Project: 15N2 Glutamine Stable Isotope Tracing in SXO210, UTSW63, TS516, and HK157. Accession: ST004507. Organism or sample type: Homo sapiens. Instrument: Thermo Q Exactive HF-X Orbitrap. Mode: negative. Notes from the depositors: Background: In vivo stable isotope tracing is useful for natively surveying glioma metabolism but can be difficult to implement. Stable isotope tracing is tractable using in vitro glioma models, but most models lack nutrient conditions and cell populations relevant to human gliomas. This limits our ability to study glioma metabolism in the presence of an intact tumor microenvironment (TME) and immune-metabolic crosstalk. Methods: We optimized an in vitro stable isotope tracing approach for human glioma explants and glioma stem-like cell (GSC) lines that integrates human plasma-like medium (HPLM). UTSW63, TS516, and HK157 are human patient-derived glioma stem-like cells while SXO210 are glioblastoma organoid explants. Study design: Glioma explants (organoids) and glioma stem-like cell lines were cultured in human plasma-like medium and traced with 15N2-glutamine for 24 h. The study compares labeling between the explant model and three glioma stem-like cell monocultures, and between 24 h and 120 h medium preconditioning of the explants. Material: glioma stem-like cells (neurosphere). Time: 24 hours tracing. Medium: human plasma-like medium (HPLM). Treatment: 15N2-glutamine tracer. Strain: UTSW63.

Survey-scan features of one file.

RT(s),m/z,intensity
201,236.078,4.7e4
201,120.977,4.5e4
201,77.014,4.4e4
201,303.027,4.2e4
201,192.005,4.1e4
201,330.918,4.1e4
201,222.053,4.0e4
201,314.927,3.8e4
201,107.996,3.7e4
202,231.974,3.0e5
202,125.025,2.2e5
202,210.913,2.1e5
202,174.954,1.5e5
202,254.961,9.9e4
202,152.017,8.2e4
202,292.891,5.9e4
202,155.947,5.8e4
202,184.026,5.0e4
202,117.955,4.2e4
202,310.902,4.2e4
202,164.978,3.9e4
202,164.984,3.4e4
202,114.980,3.2e4
203,121.031,5.4e5
203,92.928,1.5e5
203,157.989,1.2e5
203,168.999,8.4e4
203,109.025,7.2e4
203,223.030,6.3e4
203,130.957,6.2e4
203,215.021,6.0e4
203,73.041,6.0e4
203,180.952,5.9e4
203,235.011,4.0e4
203,238.900,3.7e4
203,122.967,3.6e4
203,115.003,3.5e4
204,149.994,2.3e5
204,212.079,1.9e5
204,273.076,7.2e4
204,135.986,6.2e4
204,182.988,5.5e4
204,209.933,4.6e4
204,171.031,3.9e4
205,154.947,4.7e5
205,232.924,2.4e5
205,195.042,2.1e5
205,212.027,1.1e5
205,252.016,1.1e5
205,208.065,9.3e4
205,246.057,7.2e4
205,134.996,7.0e4
205,150.989,6.7e4
205,309.170,6.7e4
205,101.080,4.8e4
205,138.944,4.3e4
205,223.020,4.2e4
205,212.005,4.1e4
205,168.050,3.9e4
205,76.982,3.8e4
205,112.051,3.3e4
207,176.983,5.8e5
207,197.010,4.3e5
207,327.180,9.5e4
207,116.972,9.5e4
207,159.031,7.4e4
207,261.055,7.2e4
207,140.986,6.7e4
207,291.200,5.6e4
207,137.918,3.9e4
207,235.037,3.8e4
207,243.016,3.7e4
208,139.999,2.9e5
208,225.053,1.4e5
208,224.853,9.2e4
208,129.030,8.5e4
208,335.067,6.6e4
208,297.111,6.4e4
208,185.057,6.0e4
208,181.009,5.6e4
208,299.090,4.6e4
208,359.111,4.5e4
208,132.946,4.4e4
208,887.565,3.8e4
209,209.079,2.8e5
209,125.097,2.4e5
209,124.991,1.8e5
209,293.175,1.6e5
209,283.116,1.2e5
209,319.093,1.1e5
209,360.239,8.6e4
209,185.014,8.3e4
209,167.057,6.1e4
209,115.015,5.8e4
209,184.963,5.8e4
209,223.031,5.7e4
209,222.975,4.8e4
209,135.916,4.3e4
209,174.964,4.0e4
209,211.913,4.0e4
209,110.940,3.9e4
209,221.082,3.7e4
209,187.513,3.4e4
209,179.024,3.3e4
209,184.983,3.3e4
210,187.097,6.3e5
210,167.020,1.4e5
210,343.137,6.8e4
210,346.112,6.4e4
210,88.048,6.2e4
210,255.087,4.7e4
210,152.994,4.6e4
210,305.215,4.3e4
210,321.090,4.2e4
210,789.548,3.8e4
210,209.023,3.6e4
210,208.997,3.5e4
211,171.066,9.1e4
211,137.983,3.6e4
212,162.077,2.0e5
212,120.020,5.9e4
212,136.045,5.7e4
212,199.026,4.2e4
212,269.248,4.0e4
212,298.156,3.4e4
214,371.059,7.4e4
214,225.006,6.7e4
214,117.930,4.6e4
214,212.004,3.5e4
215,248.581,8.1e4
215,393.060,5.6e4
216,214.028,5.5e4
216,109.026,5.2e4
216,185.057,4.4e4
216,164.049,3.9e4
216,193.015,3.2e4
216,133.999,3.2e4
217,212.016,1.6e5
217,241.072,5.6e4
217,342.099,4.0e4
217,98.949,3.5e4
218,115.934,1.7e5
218,158.927,1.6e5
219,211.964,1.7e5
219,431.228,1.4e5
219,117.931,5.7e4
219,273.036,4.9e4
219,97.968,4.8e4
219,184.964,4.7e4
219,157.970,3.8e4
219,185.005,3.8e4
221,269.063,1.5e5
221,131.908,8.1e4
221,110.981,5.9e4
221,156.910,5.8e4
221,222.015,4.6e4
221,136.969,4.1e4
221,235.879,3.7e4
221,330.919,3.3e4
222,154.914,6.9e5
222,142.953,4.3e5
222,146.908,6.7e4
222,109.026,5.8e4
222,156.912,5.6e4
222,205.964,5.3e4
222,218.030,4.6e4
222,148.906,3.6e4
222,181.028,3.2e4
223,73.970,5.9e5
223,209.976,8.1e4
223,212.027,7.8e4
223,117.931,6.6e4
223,223.030,6.1e4
223,219.905,4.2e4
224,119.947,3.7e5
224,223.097,3.7e4
225,105.960,1.2e5
225,80.965,6.1e4
225,285.889,3.8e4
226,200.129,9.7e4
226,83.050,6.0e4
226,159.102,5.5e4
228,166.016,4.9e4
228,384.831,4.5e4
228,140.986,4.4e4
228,315.106,4.0e4
228,255.085,3.6e4
228,167.032,3.6e4
229,160.015,1.3e5
229,96.960,5.8e4
229,223.031,4.4e4
229,94.005,3.2e4
230,73.970,6.9e5
230,169.030,8.6e4
230,127.003,6.5e4
230,136.044,4.9e4
230,269.248,3.7e4
230,96.986,3.3e4
231,101.079,5.3e4
231,166.016,5.0e4
